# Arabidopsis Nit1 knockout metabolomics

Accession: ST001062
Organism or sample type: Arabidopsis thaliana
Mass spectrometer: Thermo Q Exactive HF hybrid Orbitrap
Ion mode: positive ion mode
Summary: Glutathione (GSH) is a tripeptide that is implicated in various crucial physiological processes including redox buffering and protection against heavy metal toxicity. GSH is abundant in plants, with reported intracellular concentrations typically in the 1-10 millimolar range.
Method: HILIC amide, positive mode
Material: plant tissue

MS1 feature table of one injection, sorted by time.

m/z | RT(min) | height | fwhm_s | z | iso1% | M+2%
233.1133 | 7.97 | 2.6e6 | 4 | - | - | -
323.1242 | 7.97 | 2.0e6 | 2 | - | - | -
254.0696 | 7.97 | 1.4e6 | 3 | - | - | -
224.0955 | 7.97 | 1.3e6 | 4 | - | - | -
235.1114 | 7.97 | 5.9e6 | 5 | - | - | -
388.1818 | 7.97 | 1.9e6 | 4 | 1 | 16 | -
353.1348 | 7.97 | 1.5e6 | 3 | - | - | -
86.0602 | 7.98 | 5.5e6 | 3 | - | - | -
206.0848 | 7.98 | 4.4e6 | 3 | 1 | 12 | -
261.1448 | 7.98 | 1.9e6 | 3 | - | - | -
114.0551 | 7.98 | 1.4e6 | 8 | - | - | -
246.1451 | 7.98 | 1.1e6 | 4 | - | - | -
294.1010 | 7.98 | 1.1e6 | 4 | - | - | -
265.0679 | 7.99 | 9.6e6 | 3 | 1 | 13 | 8
147.0765 | 7.99 | 5.7e6 | 8 | - | - | -
300.1293 | 7.99 | 3.6e6 | 3 | 1 | 16 | -
303.1380 | 7.99 | 2.7e6 | 3 | 1 | 18 | -
91.0520 | 7.99 | 2.4e6 | 3 | - | - | -
196.0641 | 7.99 | 1.8e6 | 5 | - | - | -
365.1824 | 7.99 | 1.3e6 | 3 | - | - | -
436.1455 | 7.99 | 5.5e6 | 2 | 1 | 23 | -
252.1272 | 7.99 | 2.8e6 | 2 | 1 | 8 | -
453.2244 | 7.99 | 2.7e6 | 2 | 2 | 47 | -
260.1608 | 7.99 | 2.6e6 | 2 | - | - | -
366.1697 | 7.99 | 2.3e6 | 2 | - | - | -
304.1771 | 7.99 | 1.3e6 | 2 | - | - | -
402.1612 | 7.99 | 1.3e6 | 5 | - | - | -
285.1118 | 7.99 | 1.2e6 | 4 | - | - | -
322.1136 | 8.00 | 1.0e7 | 3 | 1 | 11 | -
198.0876 | 8.00 | 9.2e6 | 2 | 1 | 9 | 9
327.0690 | 8.00 | 7.1e6 | 2 | 1 | 15 | -
337.1398 | 8.00 | 6.1e6 | 2 | 1 | 17 | -
332.1454 | 8.00 | 4.7e6 | 3 | 1 | 14 | -
357.2136 | 8.00 | 2.1e6 | 2 | 1 | 8 | -
90.0509 | 8.00 | 1.8e6 | 4 | - | - | -
326.1085 | 8.00 | 1.6e6 | 2 | - | - | -
397.1539 | 8.00 | 1.4e6 | 2 | - | - | -
258.0975 | 8.00 | 1.3e6 | 3 | - | - | -
262.1289 | 8.01 | 5.1e6 | 5 | 1 | 15 | -
419.1123 | 8.01 | 2.6e6 | 2 | 1 | 16 | -
386.1662 | 8.01 | 1.5e6 | 3 | - | - | -
88.0758 | 8.02 | 1.0e7 | 3 | - | - | -
176.0668 | 8.02 | 2.1e6 | 2 | - | - | -
407.0776 | 8.02 | 1.2e6 | 2 | - | - | -
527.1302 | 8.02 | 1.2e6 | 2 | - | - | -
256.0818 | 8.02 | 1.0e7 | 3 | 1 | 11 | -
286.1765 | 8.02 | 1.4e6 | 5 | 1 | 17 | -
120.0657 | 8.03 | 5.9e6 | 2 | 1 | 5 | -
203.1028 | 8.03 | 5.2e6 | 3 | 1 | 9 | -
541.1825 | 8.03 | 4.2e6 | 2 | 1 | 23 | 10
294.1187 | 8.03 | 2.0e6 | 4 | 1 | 22 | -
186.0763 | 8.03 | 1.1e6 | 3 | - | - | -
225.0430 | 8.04 | 3.6e6 | 4 | 1 | 7 | -
275.1241 | 8.04 | 8.9e6 | 3 | 1 | 12 | -
100.0758 | 8.04 | 7.6e6 | 3 | - | - | -
295.1294 | 8.04 | 2.6e6 | 3 | 1 | 16 | -
144.0657 | 8.05 | 7.3e6 | 2 | - | - | -
123.0653 | 8.05 | 4.9e6 | 2 | - | - | -
319.1139 | 8.05 | 1.7e6 | 2 | 1 | 25 | -
510.2566 | 8.05 | 1.5e6 | 3 | 1 | 30 | -
370.1548 | 8.05 | 1.5e6 | 4 | 1 | 17 | -
102.0915 | 8.05 | 1.2e6 | 3 | - | - | -
341.1347 | 8.05 | 1.2e6 | 3 | - | - | -
323.0743 | 8.06 | 9.1e6 | 3 | 1 | 12 | 7
122.0813 | 8.06 | 2.2e6 | 3 | - | - | -
265.1220 | 8.06 | 2.1e6 | 3 | - | - | -
184.1811 | 8.06 | 1.9e6 | 2 | - | - | -
342.1400 | 8.06 | 1.2e6 | 3 | - | - | -
143.0817 | 8.06 | 1.2e6 | 3 | - | - | -
285.1184 | 8.06 | 5.8e6 | 3 | 1 | 11 | 5
279.1190 | 8.06 | 4.9e6 | 4 | 1 | 15 | -
294.1549 | 8.06 | 2.9e6 | 3 | 1 | 12 | -
349.1148 | 8.06 | 2.1e6 | 2 | 1 | 16 | -
105.0548 | 8.06 | 1.9e6 | 3 | - | - | -
87.0442 | 8.06 | 1.7e6 | 3 | - | - | -
261.1085 | 8.06 | 1.7e6 | 6 | 1 | 14 | -
416.1770 | 8.06 | 1.4e6 | 3 | - | - | -
215.1139 | 8.06 | 1.3e6 | 2 | - | - | -
270.1187 | 8.06 | 1.2e6 | 3 | - | - | -
305.1459 | 8.07 | 1.0e7 | 4 | - | - | -
356.0772 | 8.07 | 8.5e6 | 3 | 1 | 11 | 10
162.0762 | 8.07 | 7.8e6 | 6 | 1 | 7 | -
180.0868 | 8.07 | 5.4e6 | 6 | 1 | 6 | 4
212.0226 | 8.07 | 4.6e6 | 3 | - | - | -
263.1241 | 8.07 | 3.6e6 | 4 | - | - | -
330.1762 | 8.07 | 2.0e6 | 3 | 1 | 13 | -
231.0979 | 8.07 | 1.6e6 | 9 | - | - | -
243.0979 | 8.07 | 1.3e6 | 3 | - | - | -
301.0705 | 8.07 | 1.3e6 | 2 | - | - | -
243.1090 | 8.07 | 1.3e6 | 2 | - | - | -
123.0653 | 8.08 | 5.4e6 | 3 | - | - | -
192.0868 | 8.08 | 2.5e6 | 3 | 1 | 11 | -
130.0500 | 8.08 | 8.4e6 | 3 | 1 | 5 | 40
192.0690 | 8.08 | 5.4e6 | 3 | - | - | -
326.1085 | 8.08 | 3.4e6 | 3 | 1 | 14 | 8
330.1397 | 8.08 | 1.8e6 | 4 | 1 | 12 | -
501.2447 | 8.08 | 1.8e6 | 3 | 1 | 23 | -
280.0852 | 8.09 | 9.6e6 | 2 | 1 | 9 | 5
395.1930 | 8.09 | 7.0e6 | 3 | 1 | 17 | -
254.0873 | 8.09 | 5.7e6 | 3 | 1 | 7 | -
